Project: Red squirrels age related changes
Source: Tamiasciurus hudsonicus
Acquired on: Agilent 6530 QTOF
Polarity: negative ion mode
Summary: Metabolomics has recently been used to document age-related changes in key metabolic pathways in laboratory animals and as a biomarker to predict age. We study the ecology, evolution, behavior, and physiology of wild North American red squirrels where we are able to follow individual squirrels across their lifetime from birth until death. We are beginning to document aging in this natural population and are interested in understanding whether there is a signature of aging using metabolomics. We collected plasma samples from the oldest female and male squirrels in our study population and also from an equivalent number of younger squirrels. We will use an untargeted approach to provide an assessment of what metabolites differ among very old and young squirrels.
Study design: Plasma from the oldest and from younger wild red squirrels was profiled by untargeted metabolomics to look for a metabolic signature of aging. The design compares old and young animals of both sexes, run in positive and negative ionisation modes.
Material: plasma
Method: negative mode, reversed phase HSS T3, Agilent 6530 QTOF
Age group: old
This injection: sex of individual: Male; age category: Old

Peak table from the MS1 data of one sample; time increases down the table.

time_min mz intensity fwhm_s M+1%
20.33 247.083 1.7e3 21 -
20.34 413.223 5.5e3 8 27
20.34 215.165 5.2e3 5 16
20.35 679.367 3.0e3 5 43
20.35 519.259 2.1e3 5 -
20.35 490.273 1.9e3 6 -
20.35 134.864 1.6e3 25 -
20.36 283.191 7.6e3 5 18
20.36 401.231 2.0e3 6 -
20.36 495.262 1.8e3 6 -
20.37 454.295 1.6e3 7 -
20.38 447.260 4.3e3 5 30
20.38 397.223 4.0e3 5 -
20.38 162.839 3.0e3 51 -
20.39 195.139 1.6e3 4 -
20.41 665.390 7.6e3 6 46
20.41 443.182 1.8e3 6 28
20.42 453.212 3.9e3 5 31
20.42 481.280 2.8e3 5 -
20.43 609.363 2.5e3 14 -
20.43 271.191 6.4e3 5 17
20.46 315.198 3.8e3 5 28
20.47 293.179 1.6e3 12 -
20.48 239.165 3.3e3 5 -
20.48 229.180 2.5e3 5 20
20.48 314.242 2.3e3 10 -
20.49 525.343 3.9e3 5 36
20.50 475.306 3.7e3 4 37
20.50 525.340 3.2e3 8 43
20.51 831.415 9.6e3 5 49
20.51 515.312 1.8e3 6 -
20.52 404.063 1.5e3 5 -
20.53 347.186 3.7e3 4 28
20.53 455.182 2.5e3 5 28
20.53 532.303 1.4e3 18 -
20.53 612.318 7.0e3 5 39
20.53 465.210 5.3e3 5 28
20.53 433.201 2.4e3 5 -
20.53 136.892 1.6e3 39 -
20.54 257.819 1.5e3 10 -
20.54 337.157 1.5e3 6 -
20.55 531.299 4.5e3 18 -
20.55 255.822 1.7e3 10 -
20.55 129.936 1.6e3 64 -
20.56 485.260 4.4e3 19 -
20.56 247.084 1.5e3 15 -
20.57 627.375 2.9e3 6 38
20.57 567.281 1.5e3 13 37
20.58 571.330 2.5e3 13 48
20.59 505.353 7.0e3 4 32
20.59 604.326 4.2e3 5 36
20.59 725.365 2.4e3 5 -
20.59 241.180 1.5e3 5 -
20.59 566.277 4.5e3 14 -
20.59 453.283 1.7e3 5 33
20.60 735.394 5.5e3 5 41
20.60 407.280 4.8e3 5 29
20.60 556.250 1.8e3 15 33
20.60 385.205 1.6e3 5 -
20.60 117.929 1.6e3 128 -
20.61 623.377 4.3e3 5 42
20.62 317.212 7.2e3 5 24
20.63 431.339 2.0e3 5 37
20.64 243.196 3.4e3 4 19
20.67 516.274 3.4e3 5 35
20.68 403.210 1.8e3 4 -
20.69 527.286 2.2e3 5 48
20.69 391.285 8.9e3 5 25
20.69 315.198 4.5e3 3 -
20.69 315.249 2.0e3 3 -
20.71 811.447 2.9e3 5 55
20.72 293.209 4.3e3 3 -
20.72 287.611 1.6e3 38 -
20.73 116.928 9.9e3 252 -
20.74 279.867 1.4e3 29 -
20.74 665.387 3.6e3 5 45
20.74 543.167 2.3e3 5 36
20.74 215.869 1.5e3 26 -
20.75 665.390 3.7e3 11 44
20.75 207.836 2.3e3 27 -
20.76 309.207 4.9e3 8 18
20.77 144.923 4.8e3 126 -
20.77 269.212 4.0e3 11 22
20.78 145.928 1.4e3 42 -
20.79 164.926 2.2e3 149 -
20.80 373.223 9.7e3 6 22
20.80 471.243 5.7e3 24 -
20.80 288.620 5.7e3 158 43
20.81 315.196 8.6e3 4 18
20.81 242.945 1.9e3 40 -
20.81 173.926 1.9e3 69 -
20.81 229.180 1.5e3 6 -
20.81 247.082 1.5e3 17 30
20.81 383.185 1.4e3 5 -
20.82 293.209 1.9e3 5 -
20.83 609.364 2.9e3 6 43
20.83 444.332 2.5e3 5 -
20.84 345.098 4.1e3 5 24
20.84 257.211 3.1e3 5 21
20.84 349.235 3.0e3 7 -
20.84 472.247 2.0e3 14 -
20.85 253.180 1.7e3 6 -
20.86 595.382 2.2e3 5 45
20.87 457.206 4.1e3 8 27
20.87 134.893 3.1e3 128 -
20.87 383.240 2.4e3 3 -
20.88 175.023 7.2e3 14 -
20.88 425.195 3.3e3 7 18
20.89 419.182 2.5e3 5 28
20.89 429.211 6.3e3 5 24
20.89 447.179 1.7e3 10 32
20.90 365.232 3.4e3 5 28
20.90 309.207 2.5e3 5 25
20.90 397.204 2.0e3 5 -
20.90 235.133 1.9e3 5 -
20.91 311.222 1.6e3 9 -
20.92 381.230 1.4e3 7 -
20.96 283.191 5.0e3 4 14
20.96 527.289 2.6e3 4 42
20.96 134.864 1.5e3 10 -
20.97 481.272 6.4e3 4 29
20.97 513.285 4.1e3 5 37
20.97 503.256 2.1e3 3 39
20.97 517.375 1.7e3 4 35
20.99 329.233 7.0e3 4 24
20.99 101.935 1.6e3 47 -
21.00 357.264 6.3e3 4 22
21.00 301.158 1.7e3 17 26
21.01 309.172 1.6e3 3 -
21.02 465.321 3.5e3 5 40
21.02 811.449 3.1e3 4 50
21.02 381.169 2.8e3 5 -
21.02 381.223 1.9e3 6 -
21.03 269.212 3.1e3 5 -
21.04 131.945 2.3e3 57 -
21.05 349.220 1.4e3 8 -
21.08 523.327 4.6e3 5 42
21.08 505.353 3.1e3 4 -
21.08 243.196 1.9e3 3 -
21.08 367.247 1.4e3 6 -
21.09 543.347 4.0e3 4 35
21.09 513.298 3.9e3 6 45
21.09 429.213 2.9e3 5 -
21.09 317.212 2.0e3 5 27
21.09 553.375 5.3e3 4 37
21.09 651.412 2.6e3 5 48
21.10 376.226 6.1e3 5 -
21.10 377.243 1.9e3 4 -
21.11 335.224 3.4e3 4 28
21.11 293.212 1.9e3 11 -
21.12 955.973 9.9e3 2 17
21.12 379.249 6.3e3 3 29
21.12 982.991 5.2e3 2 21
21.14 459.297 1.6e3 4 26
21.15 399.237 4.0e3 6 27
21.18 968.716 2.3e3 2 -
21.18 968.605 2.1e3 3 102
21.19 968.500 1.9e3 4 112
21.22 317.212 1.0e4 4 26
21.22 297.206 2.0e3 4 -
21.23 250.145 5.0e3 4 -
21.23 385.200 1.7e3 4 -
21.24 477.322 6.4e3 4 33
21.24 807.417 5.3e3 4 48
21.24 331.190 2.2e3 5 26
21.24 467.295 1.5e3 5 -
21.25 595.383 4.0e3 5 42
21.25 331.192 1.9e3 3 31
21.26 609.365 4.7e3 5 35
21.26 379.248 1.9e3 4 -
21.27 452.280 6.4e3 4 36
21.27 313.238 5.1e3 5 24
21.27 488.257 4.3e3 4 28
21.27 458.312 2.8e3 12 47
21.27 305.180 2.3e3 4 -
21.27 621.360 1.4e3 5 30
21.28 584.356 1.7e3 5 44
21.29 351.231 9.5e3 4 24
21.29 697.381 9.4e3 4 39
21.29 307.189 5.5e3 4 -
21.29 383.241 3.5e3 4 -
21.29 373.211 1.5e3 4 -
21.30 229.181 3.5e3 4 -
21.31 387.310 2.8e3 4 32
21.32 293.212 1.0e4 4 17
21.32 569.319 1.9e3 12 47
21.33 319.193 2.0e3 3 -
21.34 509.276 6.1e3 4 31
21.35 389.269 9.9e3 4 26
21.35 269.212 6.2e3 5 -
21.35 823.450 3.3e3 4 50
21.35 343.249 2.7e3 5 24
21.36 505.351 2.3e3 7 34
21.36 425.253 1.5e3 4 28
21.37 633.400 5.9e3 4 34
21.37 180.973 1.5e3 26 -
21.38 487.267 2.6e3 16 -
21.38 329.232 2.3e3 3 -
21.38 556.332 1.6e3 11 -
21.39 174.956 5.7e3 28 -
